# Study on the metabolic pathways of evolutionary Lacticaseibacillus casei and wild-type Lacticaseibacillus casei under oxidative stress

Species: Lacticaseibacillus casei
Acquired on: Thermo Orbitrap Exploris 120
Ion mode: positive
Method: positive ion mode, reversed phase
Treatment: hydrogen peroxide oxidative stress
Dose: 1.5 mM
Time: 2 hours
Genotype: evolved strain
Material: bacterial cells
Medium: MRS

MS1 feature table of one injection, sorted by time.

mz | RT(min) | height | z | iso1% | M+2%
628.7920 | 2.91 | 3.0e6 | - | - | -
480.7227 | 2.91 | 2.9e6 | 2 | 41 | -
366.1775 | 2.91 | 2.8e6 | - | - | -
346.1981 | 2.91 | 2.7e6 | - | - | -
409.9656 | 2.91 | 2.6e6 | 2 | 42 | -
772.3106 | 2.91 | 2.5e6 | - | - | -
410.2168 | 2.91 | 2.5e6 | - | - | -
636.3150 | 2.91 | 2.3e6 | 2 | 48 | -
626.7802 | 2.91 | 2.3e6 | 2 | 80 | -
171.1129 | 2.91 | 2.3e6 | - | - | -
105.0699 | 2.91 | 2.1e6 | - | - | -
507.2319 | 2.91 | 2.1e6 | 2 | 62 | -
662.8158 | 2.91 | 5.8e6 | 2 | 66 | -
122.0965 | 2.91 | 3.3e6 | - | - | -
424.5438 | 2.91 | 2.9e6 | 3 | 52 | -
546.6199 | 2.91 | 2.5e6 | - | - | -
436.2167 | 2.91 | 2.2e6 | - | - | -
654.3024 | 2.92 | 1.5e7 | 2 | 70 | -
219.1341 | 2.92 | 1.0e7 | 1 | 12 | -
456.2002 | 2.92 | 9.0e6 | 2 | 56 | -
629.7995 | 2.92 | 9.0e6 | 2 | 67 | -
674.8291 | 2.92 | 8.1e6 | 2 | 80 | -
323.6707 | 2.92 | 6.4e6 | 2 | 37 | -
228.1343 | 2.92 | 5.6e6 | - | - | -
730.3571 | 2.92 | 5.3e6 | 2 | 81 | -
180.1363 | 2.92 | 4.7e6 | - | - | -
571.6119 | 2.92 | 3.5e6 | 3 | 102 | -
748.3599 | 2.92 | 3.2e6 | - | - | -
697.3140 | 2.92 | 2.7e6 | 1 | 53 | -
911.3931 | 2.92 | 2.6e6 | 1 | 43 | -
505.7308 | 2.92 | 1.5e7 | 2 | 49 | -
652.6384 | 2.92 | 1.2e7 | 3 | 96 | -
489.7303 | 2.92 | 1.1e7 | 2 | 75 | -
291.6659 | 2.92 | 1.0e7 | 2 | 29 | -
487.2379 | 2.92 | 9.6e6 | 3 | 94 | -
312.1920 | 2.92 | 7.7e6 | 1 | 15 | -
286.1762 | 2.92 | 6.2e6 | - | - | -
334.1610 | 2.92 | 6.1e6 | - | - | -
332.1818 | 2.92 | 5.3e6 | - | - | -
526.2419 | 2.92 | 4.7e6 | 2 | 70 | -
315.1480 | 2.92 | 4.2e6 | 2 | 34 | -
465.7298 | 2.92 | 3.8e6 | 2 | 28 | -
573.9485 | 2.92 | 3.7e6 | 3 | 120 | -
359.2655 | 2.92 | 3.3e6 | - | - | -
490.4821 | 2.92 | 2.6e6 | - | - | -
211.1077 | 2.92 | 2.6e6 | - | - | -
379.6934 | 2.92 | 2.5e6 | - | - | -
286.1400 | 2.92 | 2.3e6 | - | - | -
228.1707 | 2.92 | 2.0e6 | - | - | -
489.9811 | 2.93 | 1.2e7 | - | - | -
754.3370 | 2.93 | 5.7e6 | 1 | 42 | -
267.6371 | 2.93 | 4.8e6 | 2 | 28 | -
572.2668 | 2.93 | 2.8e6 | - | - | -
377.6718 | 2.93 | 2.8e6 | - | - | -
332.2181 | 2.93 | 6.6e6 | - | - | -
867.3849 | 2.93 | 6.2e6 | 1 | 44 | -
457.2408 | 2.93 | 3.0e6 | - | - | -
508.2419 | 2.93 | 2.5e6 | 2 | 54 | -
563.2813 | 2.93 | 2.4e6 | 2 | 84 | -
306.6532 | 2.94 | 7.6e6 | 2 | 29 | -
423.2094 | 2.94 | 6.7e6 | 2 | 38 | -
438.7382 | 2.94 | 6.7e6 | 2 | 41 | -
495.2570 | 2.94 | 6.0e6 | 1 | 25 | -
411.7274 | 2.94 | 5.9e6 | - | - | -
522.2662 | 2.94 | 5.3e6 | 3 | 95 | -
568.6168 | 2.94 | 4.2e6 | 3 | 99 | -
703.8376 | 2.94 | 4.2e6 | 2 | 70 | -
747.8585 | 2.94 | 3.6e6 | 1 | 50 | -
74.0926 | 2.94 | 3.4e6 | - | - | -
321.1847 | 2.94 | 3.2e6 | 2 | 36 | -
344.6612 | 2.94 | 3.1e6 | - | - | -
712.3255 | 2.94 | 2.7e6 | - | - | -
74.1484 | 2.94 | 2.1e6 | - | - | -
710.8266 | 2.94 | 2.1e6 | 2 | 81 | -
478.7297 | 2.94 | 2.1e6 | - | - | -
412.2254 | 2.94 | 9.9e6 | 2 | 45 | -
499.2877 | 2.94 | 6.7e6 | 1 | 32 | -
391.2198 | 2.94 | 5.4e6 | 2 | 36 | -
593.7759 | 2.94 | 5.1e6 | 2 | 59 | -
597.7911 | 2.94 | 5.1e6 | 2 | 73 | -
564.7675 | 2.94 | 5.0e6 | 2 | 74 | -
373.2085 | 2.94 | 4.7e6 | - | - | -
460.7147 | 2.94 | 3.3e6 | 2 | 40 | -
215.1391 | 2.94 | 2.9e6 | - | - | -
627.3153 | 2.94 | 2.8e6 | - | - | -
306.1451 | 2.94 | 2.8e6 | - | - | -
842.4203 | 2.94 | 2.7e6 | 3 | 149 | -
695.3438 | 2.94 | 2.6e6 | 2 | 80 | -
529.2626 | 2.94 | 2.1e6 | - | - | -
632.3170 | 2.95 | 7.2e6 | 2 | 47 | -
632.5669 | 2.95 | 6.3e6 | - | - | -
632.0655 | 2.95 | 4.8e6 | 1 | 26 | -
454.2662 | 2.95 | 2.5e6 | - | - | -
204.1362 | 2.95 | 2.4e6 | - | - | -
336.1898 | 2.95 | 4.4e6 | 2 | 31 | -
367.1613 | 2.95 | 3.7e6 | - | - | -
487.2535 | 2.95 | 3.4e6 | - | - | -
221.6241 | 2.95 | 3.3e6 | - | - | -
86.0965 | 2.95 | 2.9e6 | - | - | -
335.1878 | 2.95 | 2.6e6 | - | - | -
